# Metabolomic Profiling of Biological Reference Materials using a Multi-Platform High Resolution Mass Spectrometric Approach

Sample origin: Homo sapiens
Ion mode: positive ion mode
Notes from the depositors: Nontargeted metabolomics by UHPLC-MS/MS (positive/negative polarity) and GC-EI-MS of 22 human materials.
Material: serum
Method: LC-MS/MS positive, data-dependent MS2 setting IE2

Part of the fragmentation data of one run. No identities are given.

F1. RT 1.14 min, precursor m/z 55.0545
55.0545,100  53.0389,36  53.0025,16  51.0231,1

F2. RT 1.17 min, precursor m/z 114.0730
72.9370,100  90.9475,63  108.9581,16  91.0571,12  73.0466,3  72.0807,2

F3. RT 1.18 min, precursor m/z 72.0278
55.0545,100  57.0575,30  60.5200,30  72.0278,20  69.5251,14  60.0216,14  69.0267,10  60.9955,8  59.9988,5  56.0497,3  53.0389,3  60.9578,3  51.5148,2

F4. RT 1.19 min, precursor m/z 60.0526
60.0527,100  60.0446,90  60.0809,66  59.9612,5  59.1354,1

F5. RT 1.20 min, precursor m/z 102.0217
97.0075,100  102.0217,35  78.9969,14  60.9955,10  79.0058,8  87.0677,7  60.9866,5  84.0111,5  60.0446,4

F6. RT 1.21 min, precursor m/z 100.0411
58.9980,100  82.0136,95  77.0082,67  95.0188,15  58.9607,3  56.9650,3  58.9535,3

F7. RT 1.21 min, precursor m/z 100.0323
58.9980,100  82.0136,86  77.0082,61  95.0188,13  58.9607,3

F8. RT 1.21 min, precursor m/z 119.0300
101.0250,100  59.9304,28  91.0541,18  119.0298,15  59.9407,14  83.0140,10  78.0091,10  59.9988,9  90.9477,4  72.9371,4  58.9981,4  77.0085,3  75.9353,3  56.9650,2  100.9568,2  58.9328,2  96.0198,2

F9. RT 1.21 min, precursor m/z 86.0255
56.9650,100  71.9518,20  77.0126,10  67.9350,5  56.0496,4  86.0235,3  61.0397,3  69.0698,2  71.0728,2

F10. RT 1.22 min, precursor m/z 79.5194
56.9650,100  67.5099,31  76.5150,24  71.0290,8  58.5047,5  59.5213,4  68.5264,2

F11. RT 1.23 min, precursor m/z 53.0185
51.0233,100

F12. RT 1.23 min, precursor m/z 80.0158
56.9650,100  71.0290,87  58.9609,16  77.0127,14  53.0025,13  58.9981,11  68.0116,10  77.0168,8  60.0217,7  53.0388,6  77.0082,6  68.0078,5  69.0271,4  61.0397,4  59.0065,3  59.9610,2  62.0238,2  55.0183,2

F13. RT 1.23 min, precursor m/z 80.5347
71.0291,100  60.9578,91  53.0389,35  72.0278,30  58.9979,18  53.0025,17  58.9610,14  56.9650,13  60.0217,13  77.0082,13  59.9612,6  78.9969,5  69.0238,5  69.0270,4  79.0058,4  78.0290,3  60.9956,3  65.0386,3

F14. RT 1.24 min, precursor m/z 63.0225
60.5200,100  60.0216,58  60.9955,26  59.9988,13  59.5213,12  60.9578,11  58.9980,7  51.5149,4  51.0166,4

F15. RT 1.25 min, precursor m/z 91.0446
56.9650,100  72.9371,91  71.0291,79  73.0467,33  80.0341,33  88.0229,8  79.0212,6  79.0173,5  60.9580,4  74.9752,4  75.9228,3

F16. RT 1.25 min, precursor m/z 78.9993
56.9650,100  76.5151,29  67.5099,25  78.9969,7  58.5046,5  60.9866,3

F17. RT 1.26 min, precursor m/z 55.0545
55.0545,100  53.0389,35  53.0025,18  51.0232,2

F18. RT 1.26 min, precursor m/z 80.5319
60.9578,100  71.0291,85  53.0388,40  58.9610,19  56.9650,19  72.0277,16  58.9980,16  53.0025,13  60.0216,13  77.0080,12  59.9611,8  69.0270,7  69.0237,6  78.0095,6

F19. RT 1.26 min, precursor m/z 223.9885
218.9832,100  199.0438,16  156.9972,15  190.9886,13  201.0601,7  139.9820,7  116.9661,7  197.0291,5  200.9727,5  159.0128,4  142.9813,3  182.0286,2  162.9944,2

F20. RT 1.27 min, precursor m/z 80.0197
71.0290,100  56.9650,87  77.0127,14  58.9610,14  53.0025,13  58.9979,11  77.0082,11  68.0116,9  77.0168,8  60.0216,5  61.0397,4  53.0389,3  62.0238,3  68.0077,3  69.0269,3  69.0239,3  59.9612,2

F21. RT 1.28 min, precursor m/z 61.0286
56.9650,100

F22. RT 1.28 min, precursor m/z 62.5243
59.5213,100  58.9980,21  60.0216,17  60.5200,6  50.5160,5  59.9987,4

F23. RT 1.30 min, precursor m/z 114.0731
72.9371,100  90.9475,65  91.0572,18  108.9581,17  72.0807,4  73.0468,4  86.0710,2

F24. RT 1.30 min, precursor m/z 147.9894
130.0166,100  97.0075,58  102.0218,25  107.0006,25  130.0076,24  120.0317,23  120.0233,23  138.0414,12  106.0038,11  112.0059,9  88.9899,8  85.0839,8  125.0113,7  88.9524,6  78.9968,6  131.0895,4  124.0144,4  125.0023,3

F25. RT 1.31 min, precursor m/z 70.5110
56.9650,100  59.5213,74  68.5264,44  67.5099,28  58.9980,14  58.5048,5  50.5161,3

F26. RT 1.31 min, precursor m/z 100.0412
82.0136,100  58.9980,97  77.0082,55  95.0188,10

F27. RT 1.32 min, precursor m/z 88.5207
60.9579,100  56.9650,68  75.9449,25  70.9796,16  86.0180,11  77.0127,8  69.9829,7  75.9484,5  64.9819,4  53.9043,3

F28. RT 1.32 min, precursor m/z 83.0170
71.0291,100  80.0342,49  72.0279,17  81.0330,9  60.0218,9  58.9979,9  59.9988,8  69.0268,5  83.0151,5

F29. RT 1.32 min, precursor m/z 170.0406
105.0032,100  128.0191,56  147.0240,42  123.0138,24  147.0495,22  86.9926,21  129.0209,21  165.0354,19  119.0297,12  146.0299,12  137.0401,10  165.0598,10  118.0348,8  100.0242,7  160.0455,6  128.9504,6  93.0574,5  126.0924,5

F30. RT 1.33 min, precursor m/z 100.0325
58.9980,100  82.0136,84  77.0082,56  95.0188,12

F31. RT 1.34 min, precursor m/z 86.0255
56.9650,100  71.9518,21  77.0128,10  61.0397,2  56.0497,2

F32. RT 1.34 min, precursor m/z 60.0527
60.0527,100  52.7197,2  55.8212,1

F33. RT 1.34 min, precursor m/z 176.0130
125.0023,100  106.9919,29  158.0027,24  176.0135,20  97.0074,13  153.0497,5  99.0029,4  112.8887,3  93.9700,3  146.0201,3  92.0434,3  114.0651,3  110.9868,3  58.0822,2

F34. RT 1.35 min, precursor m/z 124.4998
97.0075,100  107.0008,59  102.0218,31  106.0039,31  88.9524,23  88.9902,16  101.0248,16  119.0360,14  120.0320,14  78.9969,12  87.9935,7  106.9631,6  105.0031,5  109.0499,5  100.0241,5  119.0192,4  97.0284,4  60.9954,3

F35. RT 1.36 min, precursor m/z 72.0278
60.5201,100  72.0278,74  69.5252,71  60.0216,60  55.0545,55  69.0268,37  60.9955,23  57.0575,21  59.5212,16  59.9988,12  60.9578,12  68.5263,10  51.5148,6  58.9980,5  63.0226,4  51.0164,3

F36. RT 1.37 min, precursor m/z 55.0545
55.0545,100  53.0389,35  53.0025,15  51.0232,2  50.8048,1  50.5792,1

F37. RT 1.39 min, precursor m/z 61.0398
61.0398,100  56.9650,2

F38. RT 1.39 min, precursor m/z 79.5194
56.9650,100  67.5099,28  76.5151,27  71.0291,10  59.5213,5  58.5047,4  68.5263,2  74.9754,2

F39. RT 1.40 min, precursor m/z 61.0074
56.9651,100

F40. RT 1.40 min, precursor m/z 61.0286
61.0286,100  56.9650,14

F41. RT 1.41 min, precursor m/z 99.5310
58.9980,100  77.0082,80  82.0136,78  95.0187,22  97.0076,11  56.9651,10

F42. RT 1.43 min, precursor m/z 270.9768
135.0027,100  82.9448,27  80.9478,26  202.8849,6  220.8960,5  159.8944,4  108.9608,4

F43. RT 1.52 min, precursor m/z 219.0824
219.0824,100  159.0502,41  82.9448,23  177.0608,18  90.9765,8  62.9819,5  202.0563,3  86.9928,3

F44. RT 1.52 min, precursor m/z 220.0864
220.0856,100  160.0542,29  178.0646,15  159.0503,11  82.9448,8  62.9819,6  177.0609,5  86.9929,3  203.0592,3  90.9764,1  133.0374,1  91.9800,1  202.0747,1  117.0422,1  87.9963,1

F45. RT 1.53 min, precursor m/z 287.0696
219.0825,100  82.9447,12  159.0507,11  151.0173,8  90.9766,6  150.0134,6  177.0605,3

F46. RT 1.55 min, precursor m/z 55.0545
55.0545,100  53.0389,36  53.0025,16  51.0233,1

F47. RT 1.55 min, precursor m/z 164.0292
120.0030,100  164.0291,62  62.9819,57

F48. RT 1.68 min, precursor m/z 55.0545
55.0545,100  53.0389,38  53.0025,18  51.0233,1

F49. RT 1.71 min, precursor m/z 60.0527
60.0527,100  54.0058,1

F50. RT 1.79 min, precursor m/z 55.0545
55.0545,100  53.0389,34  53.0025,18

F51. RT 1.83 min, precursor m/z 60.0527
60.0527,100  54.0057,1

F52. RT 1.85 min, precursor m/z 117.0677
71.0684,100  70.0651,28

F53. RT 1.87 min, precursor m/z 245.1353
185.9924,100  86.0962,19

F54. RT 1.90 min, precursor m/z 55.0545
55.0545,100  53.0389,37  53.0025,17  51.0233,1

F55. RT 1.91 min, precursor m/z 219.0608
219.0591,100  201.0500,47  158.0441,29  84.0443,28  81.0333,24  130.0500,20  96.0443,16  173.0557,15  155.0445,14  176.0556,13  97.0283,12  188.9844,11  140.0342,9  113.0230,7  150.9685,7  69.0335,7  113.0345,6  132.9580,6

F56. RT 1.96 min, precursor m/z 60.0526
60.0527,100  54.0059,1

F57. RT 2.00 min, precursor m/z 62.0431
62.0432,100  60.1858,1

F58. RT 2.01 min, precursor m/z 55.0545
55.0545,100  53.0389,33  53.0025,17  51.0231,2

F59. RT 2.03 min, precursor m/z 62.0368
62.0432,100  62.0368,59  62.0321,13  61.0023,1

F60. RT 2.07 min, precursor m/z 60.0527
60.0446,100  60.0527,32  60.0810,15
